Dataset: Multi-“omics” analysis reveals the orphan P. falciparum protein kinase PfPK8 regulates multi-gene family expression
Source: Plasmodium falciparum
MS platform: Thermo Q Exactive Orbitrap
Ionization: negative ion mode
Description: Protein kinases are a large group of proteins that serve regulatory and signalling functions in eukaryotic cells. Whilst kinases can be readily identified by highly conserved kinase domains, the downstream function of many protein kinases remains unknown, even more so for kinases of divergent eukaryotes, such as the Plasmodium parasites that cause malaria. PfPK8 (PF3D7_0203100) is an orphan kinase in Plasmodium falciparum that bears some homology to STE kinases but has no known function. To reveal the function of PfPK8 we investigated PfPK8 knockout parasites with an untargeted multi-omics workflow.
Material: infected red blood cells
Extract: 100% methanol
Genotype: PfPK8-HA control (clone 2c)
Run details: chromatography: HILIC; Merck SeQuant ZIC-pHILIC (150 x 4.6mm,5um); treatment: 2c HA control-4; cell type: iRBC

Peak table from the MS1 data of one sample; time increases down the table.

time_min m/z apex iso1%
13.11 210.088 6.4e4 -
13.11 699.479 4.6e4 -
13.11 262.076 4.5e4 -
13.12 268.105 2.3e5 11
13.12 364.119 1.2e5 9
13.12 632.172 8.2e4 -
13.12 311.100 5.6e4 -
13.12 540.053 5.3e4 -
13.14 250.081 1.1e5 -
13.14 160.949 9.3e4 -
13.14 251.065 4.8e4 -
13.16 452.332 3.2e5 19
13.16 112.978 2.7e5 -
13.16 112.995 1.8e5 -
13.16 399.250 1.3e5 26
13.16 131.035 8.3e4 -
13.16 475.149 5.9e4 -
13.16 229.155 5.7e4 -
13.17 123.902 3.7e5 -
13.17 511.111 2.2e5 18
13.17 487.254 1.7e5 -
13.17 116.960 1.4e5 -
13.17 122.968 9.3e4 -
13.17 206.047 6.9e4 -
13.17 204.913 5.2e4 -
13.17 533.106 5.0e4 -
13.19 226.164 8.9e4 -
13.19 184.968 4.9e4 -
13.21 662.102 2.1e5 -
13.21 646.107 1.6e5 25
13.21 510.268 6.5e4 28
13.21 524.058 4.6e4 -
13.24 213.161 1.4e5 -
13.24 345.141 7.1e4 -
13.26 679.503 7.9e4 -
13.27 516.231 2.1e5 32
13.27 306.039 7.3e4 -
13.27 306.124 5.2e4 -
13.29 471.105 2.8e5 -
13.29 242.187 8.2e4 -
13.29 257.612 5.7e4 -
13.29 188.939 5.3e4 -
13.31 164.039 3.9e5 -
13.32 344.033 1.5e5 -
13.32 350.042 1.2e5 17
13.32 683.435 9.0e4 -
13.32 517.165 4.8e4 -
13.34 253.081 1.3e5 -
13.34 635.142 1.1e5 29
13.34 412.031 1.1e5 17
13.34 366.014 5.4e4 -
13.34 473.311 5.1e4 -
13.36 147.030 1.5e5 -
13.36 369.251 9.7e4 -
13.36 909.605 7.6e4 48
13.36 472.108 5.8e4 -
13.36 306.029 4.5e4 -
13.37 309.109 9.5e4 -
13.39 211.084 4.2e5 9
13.39 630.274 3.9e5 34
13.39 444.247 1.4e5 23
13.39 613.160 1.4e5 25
13.39 218.078 1.1e5 -
13.39 314.633 9.4e4 31
13.39 382.550 4.8e4 -
13.41 112.994 2.0e5 -
13.41 306.114 9.8e4 -
13.41 619.237 7.8e4 -
13.41 766.108 6.2e4 19
13.41 150.023 5.6e4 -
13.42 360.153 1.1e5 11
13.46 578.162 6.7e4 22
13.46 697.103 4.5e4 -
13.47 675.121 2.2e5 24
13.49 218.067 1.6e5 -
13.49 390.020 8.9e4 -
13.49 558.146 7.8e4 18
13.49 691.094 4.9e4 -
13.50 112.994 2.0e5 -
13.50 345.999 1.7e5 -
13.50 307.034 1.5e5 -
13.50 424.033 1.2e5 -
13.52 346.091 3.0e5 -
13.52 592.141 1.7e5 -
13.52 1000.202 1.3e5 -
13.52 386.036 1.1e5 -
13.52 444.031 9.8e4 -
13.52 595.097 6.2e4 -
13.52 152.018 6.0e4 -
13.52 211.145 5.0e4 -
13.54 715.101 4.0e5 29
13.54 1040.182 3.0e5 43
13.54 248.033 1.9e5 -
13.54 211.001 1.8e5 -
13.54 731.075 1.2e5 -
13.54 1022.184 1.0e5 39
13.54 86.514 7.7e4 -
13.54 737.081 6.5e4 -
13.54 213.017 6.3e4 -
13.54 1084.147 4.9e4 -
13.54 1099.222 4.7e4 -
13.55 134.048 3.9e5 4
13.55 1062.163 1.6e5 55
13.55 798.393 1.4e5 39
13.55 172.524 1.3e5 -
13.55 557.144 1.3e5 -
13.55 818.168 7.7e4 25
13.55 1077.241 6.6e4 -
13.55 366.131 6.4e4 -
13.57 96.969 4.5e5 -
13.57 384.012 2.2e5 -
13.57 1024.560 1.2e5 58
13.57 385.110 1.2e5 13
13.57 1001.206 6.4e4 -
13.57 230.022 5.9e4 -
13.57 96.966 5.8e4 -
13.57 134.042 5.1e4 -
13.58 346.100 3.7e5 17
13.58 752.160 7.2e4 -
13.58 753.085 4.8e4 -
13.60 622.152 3.9e5 25
13.60 134.865 5.4e4 -
13.62 112.975 9.6e4 -
13.63 542.114 4.2e5 22
13.63 487.253 3.0e5 18
13.63 346.011 2.7e5 -
13.63 346.114 1.2e5 -
13.63 112.996 7.9e4 -
13.63 241.012 5.4e4 -
13.65 112.978 1.9e5 -
13.65 405.096 1.2e5 19
13.65 195.032 1.1e5 -
13.65 195.066 9.3e4 -
13.65 257.078 8.1e4 -
13.66 493.109 1.4e5 25
13.66 471.146 1.3e5 28
13.66 245.089 7.3e4 -
13.66 477.185 5.3e4 -
13.66 502.135 4.9e4 -
13.68 391.109 2.5e5 -
13.68 217.033 1.5e5 -
13.68 515.091 1.2e5 -
13.68 564.095 8.6e4 -
13.68 122.968 4.6e4 -
13.70 203.067 6.6e4 -
13.70 168.050 4.8e4 -
13.71 647.388 2.0e5 35
13.73 228.051 7.6e4 -
13.74 873.557 1.1e5 53
13.74 714.477 6.6e4 -
13.74 524.117 5.3e4 -
13.74 328.149 4.7e4 -
13.76 112.994 1.7e5 -
13.76 146.058 8.7e4 -
13.76 306.114 6.0e4 -
13.78 489.303 1.2e5 30
13.78 208.020 8.4e4 -
13.78 364.087 8.3e4 -
13.78 146.036 6.7e4 -
13.78 417.163 6.1e4 -
13.78 715.473 5.9e4 -
13.78 542.222 5.8e4 -
13.78 825.553 4.9e4 -
13.79 131.046 2.9e5 -
13.79 173.046 7.4e4 -
13.79 129.019 6.1e4 -
13.79 300.120 4.6e4 -
13.81 315.082 1.7e5 15
13.81 362.121 1.4e5 19
13.81 195.033 1.2e5 -
13.81 545.196 7.3e4 -
13.81 357.134 6.7e4 -
13.81 195.075 6.1e4 -
13.81 617.356 4.9e4 -
13.81 337.063 4.8e4 -
13.81 497.092 4.8e4 -
13.83 188.056 3.3e5 11
13.83 112.977 2.1e5 -
13.83 146.034 1.8e5 -
13.83 598.383 1.7e5 40
13.83 824.550 1.3e5 -
13.83 184.002 1.3e5 -
13.83 251.071 1.3e5 -
13.83 332.110 7.5e4 -
13.83 475.111 7.2e4 -
13.83 202.083 6.5e4 -
13.83 148.050 6.5e4 -
13.83 271.037 6.4e4 -
13.83 186.026 5.7e4 -
13.84 302.099 3.5e5 13
13.84 164.035 2.1e5 -
13.84 145.051 1.4e5 -
13.84 146.055 1.0e5 -
13.84 283.055 1.0e5 -
13.84 105.936 8.9e4 -
13.84 295.093 8.3e4 -
13.84 318.095 7.8e4 -
13.84 132.868 7.0e4 -
13.84 430.108 6.9e4 -
13.84 127.897 6.2e4 -
13.84 225.062 6.0e4 -
13.84 103.999 6.0e4 -
13.84 939.579 5.5e4 -
13.84 269.212 4.8e4 -
13.84 146.025 4.7e4 -
13.86 323.035 7.1e4 -
13.88 831.136 1.5e5 39
13.88 248.023 1.0e5 -
13.88 219.175 1.0e5 -
13.88 168.043 9.5e4 -
13.88 131.091 8.6e4 -
13.88 187.072 7.3e4 -
13.88 248.078 7.0e4 -
13.88 713.409 6.5e4 40
13.88 217.083 4.9e4 -
13.89 684.084 2.3e5 -
13.89 924.182 1.8e5 36
13.89 562.035 1.3e5 -
13.89 912.165 8.6e4 -
13.89 760.077 6.7e4 -
13.89 340.126 6.4e4 -
13.89 873.189 5.5e4 -
13.89 700.057 4.7e4 -
13.89 556.139 4.6e4 -
13.91 243.062 2.5e5 -
13.91 358.209 2.2e5 17
13.91 991.168 1.4e5 44
13.91 964.162 9.5e4 -
13.91 523.153 8.7e4 -
13.91 430.042 5.1e4 -
13.91 182.059 5.1e4 -
13.91 578.011 4.9e4 -
13.92 230.054 8.4e4 -
13.92 1004.646 8.0e4 -
13.92 115.051 5.0e4 -
13.94 261.095 1.6e5 -
13.94 261.043 1.6e5 -
13.94 568.156 1.4e5 29
13.94 685.086 7.4e4 -
13.96 150.525 1.3e5 -
13.97 232.046 2.0e5 -
13.97 279.233 8.3e4 -
13.99 1147.198 4.2e5 41
13.99 662.220 2.9e5 -
13.99 1147.700 2.7e5 30
13.99 306.029 2.7e5 -
13.99 265.083 1.4e5 -
13.99 661.952 1.3e5 -
13.99 698.079 7.8e4 -
14.00 665.110 3.4e5 -
14.00 662.009 2.6e5 -
14.00 165.526 1.1e5 -
14.00 410.027 7.9e4 -
14.02 662.605 1.0e5 -
14.02 408.012 7.7e4 -
14.03 608.138 2.6e5 27
14.03 151.021 1.4e5 -
14.05 1122.729 3.4e5 70
14.05 969.687 3.4e5 37
14.05 121.041 2.3e5 -
14.05 469.064 2.1e5 -
14.05 135.541 1.7e5 -
14.05 107.690 1.5e5 -
14.05 197.057 1.4e5 -
14.05 369.986 1.3e5 -
14.05 160.007 1.2e5 -
14.05 153.537 1.1e5 -
14.05 153.067 9.0e4 -
14.05 119.050 8.8e4 -
14.05 145.062 8.6e4 -
14.05 127.051 8.1e4 -
14.05 99.045 7.7e4 -
14.05 540.009 5.4e4 -
14.05 107.801 4.8e4 -
14.05 242.078 4.7e4 -
14.06 254.078 3.3e5 -
14.06 306.017 3.1e5 -
14.06 210.088 2.8e5 -
14.06 112.977 2.3e5 -
14.06 1124.230 1.4e5 -
14.06 243.614 1.2e5 -
14.06 112.996 1.2e5 -
14.06 348.105 9.0e4 -
14.06 1099.259 7.2e4 -
14.08 288.066 3.3e5 15
14.08 423.152 2.6e5 14
14.08 662.195 1.9e5 -
14.09 153.532 1.8e5 -
14.09 177.034 1.4e5 -
14.09 337.044 1.3e5 -
14.09 260.088 1.1e5 -
14.11 920.244 3.0e5 44
14.11 143.046 2.8e5 -
14.11 1098.257 2.2e5 -
14.11 1123.728 1.8e5 -
14.11 367.990 1.6e5 -
14.11 179.046 1.0e5 -
14.11 795.319 7.5e4 -
14.11 171.077 6.7e4 -
14.13 273.093 2.6e5 -
14.13 228.099 2.2e5 -
14.13 1098.757 1.2e5 -
14.13 336.167 8.1e4 -
14.13 129.541 6.9e4 -
14.14 1227.327 8.2e4 -
14.14 1251.802 7.3e4 118
14.16 306.009 2.1e5 -
14.16 766.341 7.0e4 -
14.16 87.056 6.6e4 -
14.16 842.166 6.1e4 -
14.16 371.986 5.6e4 -
14.17 404.047 8.6e4 -
14.17 611.144 6.3e4 -
14.17 1181.273 5.4e4 -
14.17 922.244 5.0e4 -
14.19 635.142 4.0e5 32
14.19 211.076 2.6e5 -
14.19 112.993 2.1e5 -
14.19 418.069 1.8e5 -
14.19 942.226 1.0e5 -
14.19 651.115 9.4e4 -
14.19 363.098 8.2e4 -
14.19 689.184 7.8e4 -
14.19 142.051 5.4e4 -
14.19 215.092 5.3e4 -
14.21 1134.212 9.7e4 62
14.21 478.090 7.6e4 -
14.21 518.160 6.7e4 -
14.21 984.582 6.4e4 -
14.21 992.165 5.0e4 -
14.22 1085.272 1.8e5 46
14.22 400.031 1.2e5 -
14.22 193.050 5.3e4 -
14.22 657.122 5.1e4 -
14.22 605.153 4.7e4 -
14.22 201.113 4.7e4 -
14.24 533.106 4.2e5 22
14.24 110.985 2.7e5 -
14.24 1107.256 7.9e4 -
14.24 651.169 5.5e4 -
14.25 96.970 3.4e5 -
14.25 179.056 3.3e5 -
14.25 344.032 1.5e5 -
14.25 113.024 1.3e5 -
14.25 302.100 1.1e5 -
14.25 143.035 9.3e4 -
14.25 800.171 8.2e4 -
14.25 193.035 7.2e4 -
14.25 391.136 6.3e4 -
14.25 555.086 6.1e4 -
14.25 517.111 5.6e4 -
14.25 559.236 5.2e4 -
14.25 164.072 4.6e4 -
14.27 161.057 2.5e5 -
14.27 428.179 1.2e5 -
14.27 943.220 1.1e5 -
14.27 713.473 1.0e5 36
14.27 119.035 8.4e4 -
14.27 489.143 7.9e4 -
14.27 563.321 6.4e4 -
14.27 604.143 5.5e4 -
14.29 274.105 1.1e5 -
14.29 831.137 6.4e4 -
14.30 326.110 3.8e5 15
14.30 487.305 2.8e5 31
14.30 174.041 1.5e5 -
14.30 468.130 1.2e5 -
14.30 389.131 8.0e4 -
14.30 273.073 8.0e4 -
14.30 242.051 6.6e4 -
14.30 258.038 6.5e4 -
14.30 348.091 4.8e4 -
14.30 153.092 4.7e4 -
14.32 401.015 4.4e5 14
14.32 121.029 2.6e5 -
14.32 515.328 1.9e5 21
14.32 640.140 1.5e5 -
14.32 741.499 1.3e5 -
14.32 250.093 9.8e4 -
14.32 386.131 5.6e4 -
14.34 475.112 2.3e5 23
14.34 197.022 9.1e4 -
14.34 298.114 8.3e4 -
14.34 491.082 7.0e4 -
14.34 421.113 6.6e4 -
14.34 787.193 5.2e4 -
14.35 215.033 9.8e4 -
14.35 88.040 9.3e4 -
14.35 242.140 6.3e4 -
14.35 294.179 5.9e4 -
14.35 152.018 5.1e4 -
14.37 256.095 1.7e5 -
14.37 185.112 1.4e5 -
14.37 497.093 9.3e4 -
14.37 328.125 7.6e4 -
14.37 96.960 6.2e4 -
14.37 343.125 4.9e4 -
14.38 314.136 4.2e5 17
14.38 370.234 1.5e5 -
14.38 372.102 7.5e4 -
